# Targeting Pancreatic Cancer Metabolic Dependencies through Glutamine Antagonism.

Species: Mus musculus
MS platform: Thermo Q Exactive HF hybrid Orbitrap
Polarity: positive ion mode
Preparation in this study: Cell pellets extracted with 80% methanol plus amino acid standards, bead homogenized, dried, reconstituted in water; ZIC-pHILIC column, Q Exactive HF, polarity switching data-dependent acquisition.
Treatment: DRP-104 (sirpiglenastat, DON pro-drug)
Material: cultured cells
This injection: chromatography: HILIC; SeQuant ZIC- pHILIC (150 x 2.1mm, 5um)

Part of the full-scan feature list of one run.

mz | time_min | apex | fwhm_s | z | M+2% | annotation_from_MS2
133.0608 | 11.77 | 8.0e5 | 9 | - | - |
213.0980 | 11.80 | 4.5e6 | 20 | - | - |
104.0709 | 11.80 | 1.5e6 | 11 | 1 | - |
86.0606 | 11.80 | 3.8e5 | 11 | - | - |
87.0446 | 11.80 | 3.4e5 | 13 | - | - |
148.0924 | 11.80 | 3.3e5 | 7 | - | - |
568.1830 | 11.80 | 3.1e5 | 11 | 1 | - |
149.0575 | 11.82 | 4.4e5 | 14 | - | - |
148.0603 | 11.84 | 9.8e7 | 13 | 1 | - |
84.0450 | 11.84 | 1.9e7 | 14 | 1 | - |
102.0553 | 11.84 | 6.0e6 | 13 | 1 | - |
154.0740 | 11.84 | 6.0e6 | 11 | - | - |
136.0636 | 11.84 | 1.4e6 | 8 | - | - |
89.0553 | 11.84 | 1.2e6 | 13 | - | - |
98.9844 | 11.84 | 4.7e5 | 6 | - | - |
121.8983 | 11.89 | 3.6e5 | 6 | - | - |
148.0931 | 11.89 | 3.3e5 | 8 | - | - |
78.0398 | 11.89 | 3.3e5 | 10 | - | - |
206.0550 | 11.92 | 5.3e6 | 32 | 1 | - |
184.0265 | 11.92 | 9.8e5 | 6 | - | - |
104.1073 | 11.92 | 6.0e5 | 6 | - | - |
121.9195 | 11.92 | 5.0e5 | 17 | - | - |
184.1629 | 11.92 | 4.6e5 | 10 | - | - |
222.0289 | 11.92 | 3.8e5 | 30 | - | - |
121.9420 | 11.92 | 3.6e5 | 10 | - | - |
78.0170 | 11.92 | 3.5e5 | 10 | - | - |
183.5316 | 11.92 | 3.4e5 | 9 | - | - |
121.9182 | 11.97 | 5.0e5 | 6 | - | - |
78.0166 | 11.97 | 3.5e5 | 6 | - | - |
78.0395 | 11.97 | 3.5e5 | 9 | - | - |
78.0284 | 11.97 | 3.2e5 | 13 | - | - |
185.0705 | 11.99 | 1.4e6 | 33 | - | - |
389.1199 | 11.99 | 1.0e6 | 21 | - | - |
183.9823 | 11.99 | 5.7e5 | 11 | 2 | - |
184.6654 | 11.99 | 4.1e5 | 6 | - | - |
78.0397 | 11.99 | 4.0e5 | 13 | - | - |
86.0970 | 12.01 | 2.8e6 | 30 | 1 | - |
184.1172 | 12.01 | 1.6e6 | 7 | - | - |
121.9425 | 12.01 | 3.9e5 | 4 | - | - |
184.0462 | 12.01 | 3.4e5 | 19 | - | - |
121.8983 | 12.01 | 3.1e5 | 6 | - | - |
78.0411 | 12.01 | 3.1e5 | 6 | - | - |
367.1386 | 12.04 | 5.0e7 | 20 | 1 | 1 | C10H29N2O8P2+
427.1048 | 12.04 | 3.4e6 | 19 | 1 | - |
104.1073 | 12.04 | 1.1e6 | 14 | - | - |
121.9208 | 12.04 | 5.2e5 | 7 | - | - |
550.2031 | 12.04 | 5.1e5 | 12 | 1 | - |
578.2251 | 12.04 | 3.9e5 | 11 | 1 | - |
78.0406 | 12.04 | 3.1e5 | 5 | - | - |
78.0290 | 12.04 | 3.0e5 | 5 | - | - |
184.0731 | 12.06 | 5.9e8 | 30 | 1 | 1 | C5H15NO4P+
124.9999 | 12.06 | 4.4e6 | 29 | - | - |
121.9410 | 12.06 | 3.7e5 | 7 | - | - |
118.0612 | 12.08 | 1.9e7 | 15 | 1 | - |
76.0399 | 12.08 | 2.3e6 | 12 | - | - |
121.9178 | 12.08 | 5.2e5 | 6 | - | - |
301.1262 | 12.08 | 4.3e5 | 12 | - | - |
121.8963 | 12.08 | 4.3e5 | 6 | - | - |
78.0387 | 12.08 | 3.8e5 | 6 | - | - |
78.0160 | 12.08 | 3.4e5 | 6 | - | - |
395.1601 | 12.11 | 4.4e6 | 30 | 1 | 4 |
98.9845 | 12.11 | 1.5e6 | 37 | - | - |
183.4834 | 12.11 | 4.4e5 | 5 | - | - |
329.1478 | 12.11 | 4.4e5 | 12 | - | - |
184.6656 | 12.11 | 4.4e5 | 10 | - | - |
121.9415 | 12.11 | 3.5e5 | 8 | - | - |
184.1004 | 12.11 | 3.2e5 | 11 | - | - |
184.1182 | 12.13 | 1.9e6 | 14 | 1 | - |
139.0551 | 12.13 | 6.5e5 | 10 | - | - |
183.9833 | 12.13 | 5.2e5 | 25 | - | - |
121.8980 | 12.13 | 3.6e5 | 14 | - | - |
78.0185 | 12.13 | 3.4e5 | 11 | - | - |
134.0447 | 12.15 | 2.7e6 | 12 | - | - |
216.0629 | 12.15 | 7.5e5 | 13 | - | - |
183.4849 | 12.15 | 4.7e5 | 10 | 2 | - |
183.5318 | 12.15 | 4.3e5 | 17 | - | - |
88.0398 | 12.17 | 8.3e5 | 13 | - | - |
184.1632 | 12.17 | 5.9e5 | 17 | 2 | - |
121.9217 | 12.17 | 3.5e5 | 8 | - | - |
560.0769 | 12.19 | 7.7e5 | 14 | 1 | - |
106.0502 | 12.23 | 3.4e6 | 13 | - | - |
110.0572 | 12.25 | 1.0e6 | 12 | - | - |
184.0264 | 12.25 | 6.5e5 | 7 | - | - |
184.0287 | 12.27 | 1.1e6 | 8 | - | - |
184.1185 | 12.30 | 1.2e6 | 15 | - | - |
399.1434 | 12.35 | 3.1e6 | 12 | 1 | 3 | S-adenosyl-L-methionine, C15H22N6O5S [M+H]+
262.0502 | 12.39 | 1.1e7 | 56 | - | - |
184.0294 | 12.43 | 4.3e5 | 10 | - | - |
325.0421 | 12.46 | 1.0e6 | 14 | 1 | - |
205.0817 | 12.46 | 6.4e5 | 12 | 1 | - |
315.0580 | 12.48 | 9.3e6 | 14 | 1 | 1 |
97.0288 | 12.48 | 1.1e6 | 14 | - | - |
498.1228 | 12.48 | 4.9e5 | 12 | 1 | - |
297.0474 | 12.48 | 3.2e5 | 14 | - | - |
245.1128 | 12.51 | 2.1e6 | 14 | 1 | - |
212.0433 | 12.53 | 3.8e6 | 11 | 1 | - |
337.0397 | 12.55 | 1.5e6 | 18 | 1 | - |
184.1194 | 12.57 | 5.5e5 | 10 | 1 | - |
192.0322 | 12.64 | 1.0e6 | 14 | 1 | 3 |
428.0353 | 12.64 | 6.5e5 | 21 | 1 | - |
196.0394 | 12.64 | 6.1e5 | 13 | - | - |
112.0508 | 12.64 | 4.1e5 | 146 | - | - |
146.0269 | 12.64 | 3.7e5 | 12 | - | - |
213.0980 | 12.71 | 3.1e6 | 9 | - | - |
231.0973 | 12.81 | 1.7e6 | 13 | 1 | - |
165.0879 | 12.88 | 1.3e6 | 38 | - | - |
187.0711 | 12.88 | 3.5e5 | 12 | - | - |
106.0866 | 12.92 | 4.7e5 | 22 | - | - |
234.0768 | 12.99 | 3.7e6 | 25 | 1 | - |
156.0767 | 12.99 | 9.0e5 | 33 | - | - |
250.0507 | 12.99 | 7.5e5 | 18 | 1 | - |
253.0079 | 13.01 | 3.6e5 | 19 | - | - |
97.0288 | 13.10 | 3.6e5 | 17 | - | - |
335.0731 | 13.19 | 8.1e6 | 13 | 1 | 1 | C9H20O11P+
357.0548 | 13.19 | 2.0e6 | 9 | 1 | - |
213.0980 | 13.27 | 3.4e6 | 30 | - | - |
109.0287 | 13.30 | 3.8e5 | 13 | - | - |
146.9802 | 13.37 | 2.9e6 | 750 | - | - |
213.0979 | 13.43 | 3.3e6 | 8 | - | - |
243.0261 | 13.49 | 3.6e5 | 13 | 1 | - |
203.0525 | 13.56 | 4.3e5 | 11 | 1 | - |
213.0979 | 13.73 | 4.2e6 | 18 | - | - |
213.0979 | 13.79 | 4.5e6 | 29 | 1 | 1 |
308.0905 | 13.79 | 3.9e6 | 122 | 1 | 2 |
405.0086 | 13.79 | 3.6e6 | 15 | 1 | 2 |
214.0905 | 13.79 | 2.6e6 | 145 | - | - |
422.0347 | 13.79 | 7.9e5 | 15 | 1 | - |
262.0502 | 13.79 | 7.1e5 | 63 | 1 | - |
584.0871 | 13.79 | 7.0e5 | 15 | 1 | 4 |
97.0288 | 13.79 | 3.5e5 | 22 | - | - |
364.0642 | 14.00 | 6.5e5 | 14 | 1 | - |
152.0566 | 14.00 | 3.1e5 | 14 | - | - |
395.0244 | 14.05 | 2.8e6 | 17 | 1 | 1 |
417.0058 | 14.07 | 6.3e5 | 18 | 1 | - |
98.9846 | 14.15 | 4.2e5 | 17 | - | - |
127.0390 | 14.20 | 4.6e5 | 13 | 1 | - |
283.0183 | 14.20 | 4.3e5 | 14 | 1 | - |
427.0941 | 14.24 | 5.8e5 | 14 | 1 | 6 |
277.1025 | 14.24 | 5.7e5 | 13 | 1 | - |
213.0979 | 14.29 | 2.9e6 | 20 | - | - |
242.6417 | 14.31 | 1.0e6 | 17 | 2 | - |
104.1264 | 14.70 | 3.6e5 | 6 | - | - |
104.0886 | 14.72 | 4.6e5 | 6 | - | - |
104.1269 | 14.74 | 5.9e5 | 6 | - | - |
104.1073 | 14.83 | 1.4e8 | 26 | 1 | - |
613.1576 | 14.85 | 2.2e6 | 15 | 1 | 7 |
307.0823 | 14.85 | 1.4e6 | 14 | - | - |
635.1392 | 14.85 | 3.1e5 | 15 | 1 | - |
105.1043 | 14.87 | 4.6e5 | 22 | - | - |
74.0971 | 14.91 | 1.5e6 | 154 | - | - |
104.1268 | 14.91 | 5.2e5 | 8 | - | - |
213.0980 | 14.93 | 2.7e6 | 23 | - | - |
104.0884 | 14.93 | 5.6e5 | 10 | 1 | - |
234.0766 | 14.95 | 1.2e6 | 63 | - | - |
277.1022 | 14.95 | 4.6e5 | 10 | 1 | - |
263.0868 | 15.11 | 8.3e5 | 12 | 1 | - |
188.1153 | 15.13 | 3.2e6 | 15 | 2 | - |
249.0712 | 15.13 | 6.8e5 | 10 | 1 | - |
375.2227 | 15.13 | 6.5e5 | 13 | 1 | - |
245.0763 | 15.13 | 4.4e5 | 12 | 1 | - |
114.0915 | 15.33 | 4.7e5 | 745 | - | - |
142.9385 | 15.36 | 4.2e5 | 23 | - | - |
176.9614 | 15.38 | 4.8e5 | 19 | - | - |
213.0979 | 15.44 | 2.9e6 | 23 | - | - |
90.0919 | 16.12 | 3.7e5 | 70 | - | - |
213.0979 | 16.18 | 1.8e6 | 7 | - | - |
203.1501 | 16.27 | 2.2e6 | 22 | 1 | - |
142.9480 | 16.27 | 4.3e5 | 211 | - | - |
213.0979 | 16.65 | 1.9e6 | 9 | - | - |
233.9146 | 16.69 | 3.2e5 | 145 | - | - |
213.0979 | 16.82 | 2.0e6 | 21 | - | - |
189.1596 | 17.07 | 5.1e5 | 19 | 1 | - |
86.0970 | 17.55 | 3.8e7 | 40 | 1 | - |
87.1001 | 17.55 | 2.6e6 | 37 | 1 | - |
116.0708 | 17.79 | 2.9e6 | 31 | - | - |
115.0868 | 17.79 | 6.9e5 | 28 | - | - |
133.0971 | 17.82 | 2.7e6 | 29 | - | - |
213.0980 | 18.17 | 1.5e6 | 57 | - | - |
246.1808 | 18.20 | 1.2e6 | 23 | 1 | - |
161.1283 | 18.22 | 4.0e5 | 27 | 1 | - |
123.0554 | 18.33 | 3.5e5 | 42 | - | - |
213.0980 | 18.45 | 1.5e6 | 22 | - | - |
137.0709 | 18.67 | 3.4e5 | 24 | 1 | - |
213.0979 | 18.69 | 1.6e6 | 13 | - | - |
234.0767 | 18.78 | 3.5e6 | 130 | - | - | C7H17NNaO4S+
250.0505 | 18.78 | 1.0e6 | 109 | - | - |
213.0979 | 19.10 | 1.8e6 | 11 | - | - |
147.1126 | 19.28 | 7.9e6 | 28 | 1 | - |
130.0862 | 19.28 | 5.2e6 | 28 | 1 | - |
213.0979 | 19.28 | 2.2e6 | 13 | - | - |
84.0813 | 19.28 | 1.9e6 | 28 | 1 | - |
358.1995 | 19.28 | 6.5e5 | 21 | 1 | 3 |
169.0946 | 19.28 | 6.2e5 | 22 | - | - |
191.0765 | 19.28 | 3.0e5 | 24 | 1 | - |
366.2136 | 19.30 | 3.7e5 | 22 | 1 | - |
155.1268 | 19.32 | 5.9e6 | 28 | - | - |
90.0951 | 19.32 | 1.6e6 | 28 | - | - |
177.1088 | 19.32 | 3.5e5 | 24 | - | - |
137.1033 | 19.34 | 3.5e6 | 28 | - | - |
213.0979 | 19.41 | 2.1e6 | 11 | - | - |
213.0979 | 20.21 | 1.8e6 | 75 | - | - |
175.1187 | 20.23 | 2.6e7 | 35 | 1 | - |
184.1301 | 20.23 | 4.5e5 | 33 | - | - |
176.1159 | 20.23 | 3.1e5 | 33 | 1 | - |
396.2136 | 20.29 | 3.8e5 | 26 | 1 | - |
185.1270 | 20.31 | 3.8e7 | 35 | - | - |
184.1239 | 20.31 | 1.6e6 | 33 | - | - |
213.0980 | 21.29 | 1.6e6 | 11 | - | - |
213.0980 | 21.57 | 1.6e6 | 12 | - | - |
213.0980 | 22.20 | 1.6e6 | 33 | - | - |
213.0979 | 22.56 | 1.6e6 | 7 | - | - |
213.0979 | 22.70 | 1.7e6 | 8 | - | - |
250.0506 | 22.72 | 1.2e6 | 208 | 1 | - |
213.0979 | 22.90 | 1.7e6 | 15 | - | - |
213.0979 | 23.08 | 1.7e6 | 12 | - | - |
213.0980 | 23.40 | 1.7e6 | 11 | - | - |
213.0979 | 23.61 | 1.7e6 | 19 | - | - |
157.1698 | 23.63 | 3.2e5 | 114 | - | - |
213.0979 | 23.85 | 1.5e6 | 5 | - | - |
213.0979 | 24.19 | 1.4e6 | 21 | - | - |
166.9747 | 24.55 | 1.3e6 | 18 | - | - |
234.0767 | 24.58 | 4.2e6 | 280 | - | - |
296.0506 | 24.62 | 3.3e5 | 47 | - | - |
128.9256 | 24.68 | 4.7e5 | 10 | - | - |
78.0371 | 24.68 | 3.2e5 | 14 | - | - |
212.0325 | 24.71 | 3.0e6 | 46 | 1 | - |
128.9267 | 24.71 | 1.2e6 | 23 | - | - |
128.9794 | 24.71 | 6.8e5 | 18 | - | - |
342.8852 | 24.71 | 4.3e5 | 25 | - | - |
129.0066 | 24.71 | 3.3e5 | 10 | - | - |
168.9457 | 24.78 | 2.6e7 | 34 | 1 | 1 |
128.9800 | 24.78 | 1.4e6 | 22 | - | - |
464.8813 | 24.78 | 1.2e6 | 25 | - | - |
212.9354 | 24.78 | 5.5e5 | 27 | - | - |
526.8814 | 24.78 | 4.8e5 | 28 | - | - |
526.8294 | 24.78 | 3.6e5 | 25 | - | - |
121.9377 | 24.78 | 3.5e5 | 14 | - | - |
583.8084 | 24.78 | 3.4e5 | 15 | - | - |
78.0148 | 24.78 | 3.3e5 | 12 | - | - |
707.8089 | 24.78 | 3.2e5 | 16 | - | - |
561.8274 | 24.78 | 3.0e5 | 20 | - | - |
128.9535 | 24.81 | 2.8e8 | 34 | 1 | 1 |
234.9173 | 24.81 | 6.8e7 | 30 | 1 | 1 |
274.9097 | 24.81 | 6.5e7 | 28 | 1 | 1 |
340.8813 | 24.81 | 3.6e7 | 27 | 1 | - |
380.8736 | 24.81 | 2.4e7 | 25 | 1 | 1 |
446.8452 | 24.81 | 1.5e7 | 24 | 1 | 1 |
486.8376 | 24.81 | 8.8e6 | 22 | 1 | 3 |
208.9382 | 24.81 | 8.0e6 | 30 | 1 | 1 |
318.8994 | 24.81 | 7.4e6 | 28 | 1 | 1 |
314.9020 | 24.81 | 7.1e6 | 25 | 1 | - |
552.8090 | 24.81 | 6.5e6 | 20 | 1 | 2 |
402.8813 | 24.81 | 5.8e6 | 25 | 1 | 2 |
424.8630 | 24.81 | 5.4e6 | 24 | 1 | 2 |
420.8656 | 24.81 | 2.7e6 | 24 | 1 | - |
592.8013 | 24.81 | 2.6e6 | 20 | 1 | 14 |
658.7725 | 24.81 | 2.4e6 | 19 | 1 | 3 |
486.8627 | 24.81 | 2.4e6 | 24 | 1 | - |
508.8450 | 24.81 | 2.3e6 | 22 | 1 | - |
354.8941 | 24.81 | 2.2e6 | 25 | - | - |
296.9174 | 24.81 | 2.2e6 | 28 | 1 | 2 |
530.8268 | 24.81 | 1.9e6 | 20 | 1 | - |
570.8451 | 24.81 | 1.8e6 | 24 | 1 | 3 |
252.9278 | 24.81 | 1.8e6 | 28 | 1 | - |
592.8266 | 24.81 | 1.5e6 | 20 | 1 | - |
614.8088 | 24.81 | 1.2e6 | 20 | 1 | - |
636.7905 | 24.81 | 1.1e6 | 20 | 1 | - |
676.8087 | 24.81 | 1.0e6 | 20 | 1 | - |
548.8631 | 24.81 | 9.9e5 | 22 | 1 | - |
632.8451 | 24.81 | 9.4e5 | 24 | 1 | 5 |
358.8913 | 24.81 | 9.2e5 | 26 | - | - |
698.7650 | 24.81 | 9.0e5 | 20 | 1 | 11 |
716.8272 | 24.81 | 7.7e5 | 19 | 1 | - |
698.7910 | 24.81 | 7.2e5 | 22 | - | - |
605.7899 | 24.81 | 6.1e5 | 17 | 1 | - |
541.8173 | 24.81 | 5.8e5 | 15 | - | - |
822.7912 | 24.81 | 5.7e5 | 20 | 1 | - |
720.7726 | 24.81 | 5.5e5 | 22 | - | - |
738.8088 | 24.81 | 5.1e5 | 24 | - | - |
906.7738 | 24.81 | 5.0e5 | 19 | 1 | - |
625.7862 | 24.81 | 5.0e5 | 17 | - | - |
466.8408 | 24.81 | 4.9e5 | 19 | - | - |
121.9155 | 24.81 | 4.7e5 | 18 | - | - |
252.0247 | 24.81 | 4.6e5 | 42 | - | - |
800.8091 | 24.81 | 4.5e5 | 22 | 1 | - |
678.7677 | 24.81 | 4.4e5 | 14 | 1 | - |
711.7533 | 24.81 | 3.6e5 | 17 | - | - |
884.7921 | 24.81 | 3.5e5 | 20 | - | - |
121.8934 | 24.81 | 3.5e5 | 18 | - | - |
742.7549 | 24.81 | 3.4e5 | 17 | - | - |
870.7009 | 24.81 | 3.3e5 | 17 | - | - |
519.8231 | 24.81 | 3.3e5 | 12 | - | - |
968.7741 | 24.81 | 3.3e5 | 19 | - | - |
519.8359 | 24.81 | 3.2e5 | 20 | - | - |
804.7547 | 24.81 | 3.2e5 | 22 | - | - |
760.7917 | 24.81 | 3.2e5 | 19 | 1 | - |
435.8539 | 24.81 | 3.1e5 | 22 | - | - |
572.8042 | 24.81 | 3.0e5 | 19 | - | - |
623.8265 | 24.81 | 3.0e5 | 19 | - | - |
654.8269 | 24.84 | 1.2e6 | 24 | 1 | - |
764.7364 | 24.84 | 1.1e6 | 17 | 1 | 4 |
499.8260 | 24.84 | 5.9e5 | 17 | - | - |
782.7728 | 24.84 | 4.9e5 | 17 | 1 | - |
581.8360 | 24.84 | 3.7e5 | 15 | - | - |
78.0375 | 24.84 | 3.7e5 | 12 | - | - |
413.8588 | 24.84 | 3.4e5 | 20 | - | - |
128.9005 | 24.84 | 3.1e5 | 22 | - | - |
121.9167 | 24.88 | 4.3e5 | 8 | - | - |
78.0153 | 24.88 | 3.3e5 | 18 | - | - |
121.9392 | 24.88 | 3.2e5 | 25 | - | - |
121.9176 | 24.94 | 3.3e5 | 26 | - | - |
121.8947 | 24.94 | 3.1e5 | 11 | - | - |
128.9012 | 24.94 | 3.0e5 | 17 | - | - |
128.9284 | 24.99 | 4.0e5 | 6 | - | - |
128.9272 | 25.01 | 5.6e5 | 22 | - | - |
128.9280 | 25.10 | 3.4e5 | 6 | - | - |
128.9804 | 25.20 | 3.1e5 | 7 | - | - |
213.0981 | 25.31 | 7.8e5 | 15 | - | - |
213.0981 | 25.68 | 1.2e6 | 22 | - | - |
144.9275 | 25.70 | 1.7e6 | 16 | 1 | 5 |
160.9013 | 25.87 | 1.9e6 | 48 | 1 | 13 |
213.0980 | 25.87 | 1.2e6 | 20 | - | - |
188.1756 | 25.91 | 4.1e5 | 172 | - | - |
94.9301 | 26.00 | 1.8e6 | 25 | - | - |
176.8752 | 26.03 | 3.1e6 | 28 | - | - |
198.9226 | 26.03 | 4.2e5 | 26 | 1 | 7 |
250.0507 | 26.05 | 5.2e6 | 65 | - | - |
243.9804 | 26.05 | 8.5e5 | 28 | 1 | 8 |
178.8733 | 26.05 | 6.9e5 | 26 | - | - |
252.0481 | 26.05 | 4.1e5 | 49 | - | - |
251.0539 | 26.12 | 3.3e5 | 54 | 1 | 4 |
213.0980 | 26.39 | 1.4e6 | 25 | - | - |
144.9275 | 26.51 | 1.4e6 | 35 | 1 | 5 |
213.0980 | 26.53 | 1.5e6 | 11 | - | - |
213.0980 | 26.74 | 1.5e6 | 8 | - | - |
213.0980 | 26.83 | 1.6e6 | 12 | - | - |
213.0980 | 27.36 | 1.7e6 | 29 | - | - |
213.0979 | 27.66 | 1.8e6 | 21 | - | - |
213.0980 | 27.98 | 1.7e6 | 13 | - | - |
213.0979 | 28.38 | 1.8e6 | 19 | - | - |
213.0979 | 29.03 | 2.0e6 | 33 | - | - |
213.0979 | 29.15 | 2.0e6 | 15 | - | - |
213.0979 | 29.45 | 2.0e6 | 12 | - | - |
213.0979 | 29.70 | 2.0e6 | 12 | - | - |
